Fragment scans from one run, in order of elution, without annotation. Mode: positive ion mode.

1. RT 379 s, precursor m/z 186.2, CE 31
171.9:6 170.1:13 169.1:52 168.1:49 167.1:88 159.0:8 158.1:10 157.1:19 155.0:9 153.9:91 153.3:11 145.0:5 144.1:7 143.0:11 142.3:4 141.2:10 140.2:15 139.2:10 126.2:26 125.3:7 111.1:13 110.1:100

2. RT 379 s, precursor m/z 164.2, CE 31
150.0:5 135.0:3 134.0:58 133.0:4 132.0:100 118.0:25 107.1:3

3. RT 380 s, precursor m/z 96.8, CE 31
79.2:49 69.2:100 68.6:38 67.3:6 56.2:14 55.1:30

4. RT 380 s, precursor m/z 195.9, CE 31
164.1:100

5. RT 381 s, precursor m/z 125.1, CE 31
125.0:10 107.0:100 93.1:11

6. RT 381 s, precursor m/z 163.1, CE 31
150.0:5 146.1:2 145.1:9 144.0:4 135.1:2 133.9:60 132.0:100 131.1:15 130.0:11 118.0:20 117.1:8 116.1:3 107.1:36 105.0:3 101.1:2 89.1:11

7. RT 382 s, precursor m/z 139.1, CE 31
139.1:9 125.1:10 121.1:100 107.1:50 95.1:2 83.2:2

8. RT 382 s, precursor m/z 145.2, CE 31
127.0:100 103.1:3 99.1:21 86.1:3 85.1:57

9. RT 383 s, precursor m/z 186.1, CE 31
170.1:19 169.0:44 168.1:49 167.0:79 159.1:6 158.1:9 157.1:20 155.0:6 154.0:27 153.1:9 151.1:7 149.1:6 144.0:8 143.0:8 141.1:7 140.1:12 139.1:11 138.3:5 126.1:18 123.2:6 111.2:9 110.0:100

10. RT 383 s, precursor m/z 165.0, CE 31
149.9:6 135.0:3 134.0:57 133.0:79 132.0:100 119.0:2 118.1:23

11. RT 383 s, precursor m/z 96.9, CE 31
97.0:5 79.1:60 77.8:8 69.3:100 68.6:24 57.1:10 55.9:8 55.1:32

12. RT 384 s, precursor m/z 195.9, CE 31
164.1:100

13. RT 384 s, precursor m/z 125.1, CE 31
125.1:10 107.1:100 93.1:10

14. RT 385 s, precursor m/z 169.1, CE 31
155.0:2 152.2:11 151.1:100 150.3:20 142.1:2 141.1:47 140.2:8 139.0:2 137.1:56 136.4:5 127.2:3 126.1:4 125.1:4 124.1:3 123.1:14 122.3:3 109.1:6 107.2:6

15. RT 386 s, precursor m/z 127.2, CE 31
127.1:12 110.1:8 109.1:100 108.1:12 107.2:3 100.2:6 99.1:20 98.2:3 97.2:2 95.1:7 85.1:11 84.2:8 83.2:2 82.3:4 81.1:4 71.2:6 69.2:3

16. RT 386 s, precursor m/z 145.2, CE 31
127.0:100 103.1:2 99.1:23 86.2:3 85.1:49

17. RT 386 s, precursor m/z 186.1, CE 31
170.1:36 169.1:65 168.1:59 167.1:95 158.2:10 157.1:22 155.0:6 153.9:33 153.0:7 151.1:8 149.2:7 144.1:8 143.0:14 141.1:8 140.2:14 139.2:19 138.2:6 126.2:20 125.2:6 123.2:10 111.1:14 110.1:100

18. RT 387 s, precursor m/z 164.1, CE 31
150.0:5 146.1:3 145.0:3 134.0:58 133.1:3 131.9:100 119.0:2 118.0:23 107.1:7

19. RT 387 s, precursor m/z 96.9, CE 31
96.9:3 81.0:3 79.1:100 71.1:4 69.1:39 68.2:3 55.2:19

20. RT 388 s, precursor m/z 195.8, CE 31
164.0:100

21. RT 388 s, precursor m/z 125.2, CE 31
125.0:10 107.0:100 93.1:11

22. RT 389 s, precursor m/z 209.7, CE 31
192.1:7 191.1:11 182.0:7 181.2:4 180.1:5 179.3:3 178.0:100 176.9:9 167.2:11 166.3:3 165.1:2 164.0:9 163.0:23 153.1:2 139.0:11

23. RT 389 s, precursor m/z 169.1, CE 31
152.1:8 151.1:100 150.2:11 149.1:2 142.2:2 141.1:40 140.2:7 137.0:26 136.4:3 126.2:3 125.2:3 124.2:2 123.2:16 122.3:2 109.2:4 107.2:6

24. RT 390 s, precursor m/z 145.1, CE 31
127.0:100 99.1:24 86.1:2 85.1:36

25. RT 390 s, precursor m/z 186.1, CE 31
170.0:71 169.0:72 168.1:57 167.0:100 158.2:10 157.1:22 155.0:7 153.9:29 153.0:12 151.1:10 149.1:8 143.1:14 142.5:10 141.1:7 140.2:15 139.2:23 126.1:18 123.1:13 120.0:11 111.2:8 110.1:90 104.1:7

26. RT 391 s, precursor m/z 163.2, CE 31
150.0:6 145.0:11 135.0:3 133.9:64 132.0:100 131.1:15 130.0:5 119.0:3 118.0:25 117.2:8 116.1:2 107.2:26 105.1:3 101.0:2 89.1:9

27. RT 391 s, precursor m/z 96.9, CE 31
97.1:4 79.0:100 69.2:17 68.6:8 55.2:12

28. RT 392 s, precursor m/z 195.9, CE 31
164.1:100

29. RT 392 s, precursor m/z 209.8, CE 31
192.1:4 191.1:6 182.1:4 181.2:2 179.9:4 177.9:100 167.2:6 164.0:8 163.0:16 139.1:7

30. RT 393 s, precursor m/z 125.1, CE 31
125.0:9 107.0:100 93.0:12

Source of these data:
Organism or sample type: Rattus norvegicus
Instrument: Thermo Q Exactive Orbitrap
This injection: material: brain tissue; method: positive mode, reversed phase C18-PFP; chromatography: Reversed phase; ACE Excel 2 C18-PFP (100 x 2.1mm, 2um)
Dataset: Cocaine administration and withdrawal
